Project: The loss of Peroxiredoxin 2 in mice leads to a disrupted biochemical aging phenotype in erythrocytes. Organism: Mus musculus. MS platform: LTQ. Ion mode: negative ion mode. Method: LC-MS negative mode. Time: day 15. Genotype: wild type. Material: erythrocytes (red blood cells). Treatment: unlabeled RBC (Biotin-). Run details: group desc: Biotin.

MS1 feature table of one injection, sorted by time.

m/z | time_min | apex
608.2 | 3.74 | 9.7e2
515.8 | 3.74 | 9.6e2
370.6 | 3.74 | 1.9e3
341.2 | 3.74 | 1.2e3
286.3 | 3.74 | 1.0e3
280.3 | 3.75 | 1.5e3
396.3 | 3.75 | 1.3e3
305.1 | 3.75 | 1.1e3
329.5 | 3.76 | 1.8e3
315.5 | 3.76 | 1.5e3
408.6 | 3.76 | 1.3e3
424.8 | 3.76 | 1.1e3
495.5 | 3.76 | 9.9e2
433.7 | 3.76 | 9.8e2
519.1 | 3.76 | 9.1e2
592.5 | 3.76 | 9.1e2
160.2 | 3.77 | 1.9e3
270.3 | 3.77 | 1.7e3
447.0 | 3.77 | 1.7e3
252.3 | 3.77 | 1.0e3
144.4 | 3.78 | 5.1e3
210.1 | 3.78 | 1.5e3
476.5 | 3.78 | 1.1e3
367.6 | 3.78 | 1.0e3
500.6 | 3.78 | 1.0e3
378.1 | 3.78 | 9.2e2
267.0 | 3.78 | 2.1e3
300.5 | 3.78 | 1.7e3
502.6 | 3.78 | 1.5e3
571.2 | 3.78 | 1.0e3
420.1 | 3.78 | 1.0e3
258.2 | 3.78 | 9.5e2
472.6 | 3.79 | 1.1e3
413.2 | 3.79 | 9.1e2
392.4 | 3.80 | 2.1e3
301.2 | 3.80 | 1.8e3
327.4 | 3.80 | 1.5e3
418.0 | 3.81 | 1.3e3
110.2 | 3.81 | 1.2e3
539.8 | 3.81 | 1.1e3
590.0 | 3.81 | 1.1e3
331.5 | 3.81 | 1.1e3
517.1 | 3.81 | 1.0e3
302.4 | 3.81 | 1.0e3
395.4 | 3.81 | 9.6e2
455.7 | 3.81 | 9.1e2
204.2 | 3.81 | 2.2e3
329.7 | 3.81 | 1.2e3
390.2 | 3.81 | 1.2e3
448.9 | 3.81 | 1.1e3
466.8 | 3.81 | 1.1e3
503.5 | 3.81 | 9.2e2
222.1 | 3.82 | 1.2e3
426.9 | 3.82 | 1.1e3
268.1 | 3.82 | 1.0e3
281.2 | 3.83 | 1.3e4
492.0 | 3.83 | 1.2e3
370.6 | 3.83 | 1.2e3
366.4 | 3.83 | 9.7e2
432.0 | 3.83 | 9.1e2
272.6 | 3.84 | 2.4e3
232.1 | 3.84 | 1.4e3
387.6 | 3.84 | 1.2e3
522.4 | 3.84 | 1.2e3
521.9 | 3.84 | 1.0e3
370.1 | 3.84 | 1.0e3
601.1 | 3.84 | 9.4e2
250.2 | 3.84 | 2.7e3
364.2 | 3.84 | 2.3e3
326.8 | 3.84 | 1.5e3
332.6 | 3.84 | 1.3e3
328.9 | 3.85 | 1.2e3
490.4 | 3.85 | 1.1e3
343.1 | 3.86 | 1.2e3
296.6 | 3.86 | 1.2e3
403.0 | 3.86 | 1.1e3
489.8 | 3.86 | 1.1e3
327.8 | 3.86 | 1.0e3
500.2 | 3.87 | 2.1e3
156.3 | 3.87 | 2.1e3
350.4 | 3.87 | 1.7e3
314.3 | 3.87 | 1.4e3
606.3 | 3.87 | 1.2e3
753.4 | 3.87 | 1.0e3
388.7 | 3.87 | 9.4e2
378.6 | 3.88 | 1.1e3
432.6 | 3.88 | 1.0e3
194.2 | 3.88 | 2.1e3
417.0 | 3.88 | 1.5e3
414.7 | 3.88 | 1.5e3
376.8 | 3.88 | 1.0e3
384.4 | 3.88 | 1.0e3
561.4 | 3.88 | 1.0e3
560.3 | 3.88 | 9.5e2
434.2 | 3.89 | 1.5e3
365.4 | 3.89 | 1.3e3
577.7 | 3.89 | 1.2e3
429.4 | 3.89 | 1.1e3
298.3 | 3.90 | 1.7e3
327.3 | 3.90 | 1.5e3
280.4 | 3.90 | 1.4e3
335.5 | 3.90 | 1.3e3
398.9 | 3.90 | 1.1e3
308.3 | 3.90 | 1.0e3
439.2 | 3.90 | 9.5e2
444.8 | 3.90 | 9.1e2
524.3 | 3.91 | 1.5e3
356.0 | 3.91 | 1.3e3
344.6 | 3.91 | 1.0e3
394.9 | 3.91 | 1.0e3
427.2 | 3.91 | 1.0e3
502.3 | 3.91 | 1.6e3
462.3 | 3.91 | 1.1e3
328.5 | 3.93 | 2.2e3
498.3 | 3.93 | 1.0e3
625.4 | 3.93 | 1.0e3
415.5 | 3.94 | 1.4e3
372.1 | 3.94 | 1.3e3
353.4 | 3.94 | 1.3e3
374.7 | 3.94 | 1.1e3
386.7 | 3.94 | 1.1e3
371.0 | 3.94 | 1.0e3
302.6 | 3.94 | 1.0e3
309.4 | 3.94 | 9.7e2
434.6 | 3.94 | 1.1e3
419.8 | 3.94 | 1.1e3
476.5 | 3.94 | 9.9e2
478.7 | 3.94 | 9.7e2
446.7 | 3.94 | 9.5e2
458.8 | 3.94 | 9.4e2
525.1 | 3.94 | 9.3e2
414.0 | 3.95 | 2.1e3
339.3 | 3.95 | 1.7e3
443.8 | 3.95 | 1.3e3
273.0 | 3.95 | 1.3e3
562.0 | 3.95 | 1.0e3
202.2 | 3.96 | 2.9e3
313.9 | 3.96 | 1.0e3
393.5 | 3.96 | 9.5e2
150.1 | 3.97 | 1.3e4
364.4 | 3.97 | 2.0e3
540.2 | 3.97 | 1.2e3
468.3 | 3.97 | 1.1e3
409.9 | 3.97 | 1.1e3
376.5 | 3.97 | 1.1e3
484.1 | 3.97 | 9.5e2
242.3 | 3.97 | 9.7e3
243.1 | 3.97 | 5.0e3
266.5 | 3.97 | 1.3e3
331.4 | 3.97 | 1.3e3
413.0 | 3.97 | 1.2e3
335.8 | 3.97 | 1.0e3
274.1 | 3.97 | 9.3e2
298.2 | 3.98 | 2.2e3
244.2 | 3.98 | 1.9e3
427.7 | 3.98 | 1.5e3
325.5 | 3.98 | 1.5e3
460.2 | 3.98 | 1.2e3
448.5 | 3.98 | 1.2e3
237.1 | 3.98 | 1.2e3
396.9 | 3.98 | 1.1e3
216.0 | 3.98 | 1.1e3
704.6 | 3.98 | 1.0e3
303.5 | 3.98 | 9.5e2
345.1 | 3.99 | 1.7e3
388.7 | 3.99 | 1.0e3
412.6 | 4.00 | 1.4e3
246.9 | 4.00 | 1.4e3
502.7 | 4.00 | 1.4e3
416.8 | 4.00 | 1.3e3
387.5 | 4.00 | 1.2e3
399.3 | 4.00 | 1.2e3
300.9 | 4.00 | 1.1e3
406.0 | 4.00 | 1.0e3
343.1 | 4.00 | 1.0e3
474.7 | 4.00 | 9.5e2
364.2 | 4.00 | 2.2e3
321.4 | 4.00 | 1.5e3
476.3 | 4.00 | 1.0e3
443.4 | 4.00 | 9.7e2
287.2 | 4.00 | 9.7e2
392.7 | 4.01 | 1.7e3
433.0 | 4.01 | 1.3e3
252.6 | 4.01 | 1.1e3
425.1 | 4.01 | 1.0e3
259.1 | 4.02 | 3.0e3
424.3 | 4.02 | 1.4e3
282.2 | 4.03 | 2.3e3
272.6 | 4.03 | 1.9e3
478.1 | 4.03 | 1.5e3
475.9 | 4.03 | 1.1e3
480.8 | 4.03 | 1.0e3
313.2 | 4.04 | 9.6e3
450.7 | 4.04 | 1.8e3
252.2 | 4.04 | 1.6e3
417.3 | 4.04 | 1.6e3
433.8 | 4.04 | 9.5e2
215.2 | 4.04 | 4.7e3
396.4 | 4.04 | 2.3e3
389.1 | 4.04 | 2.1e3
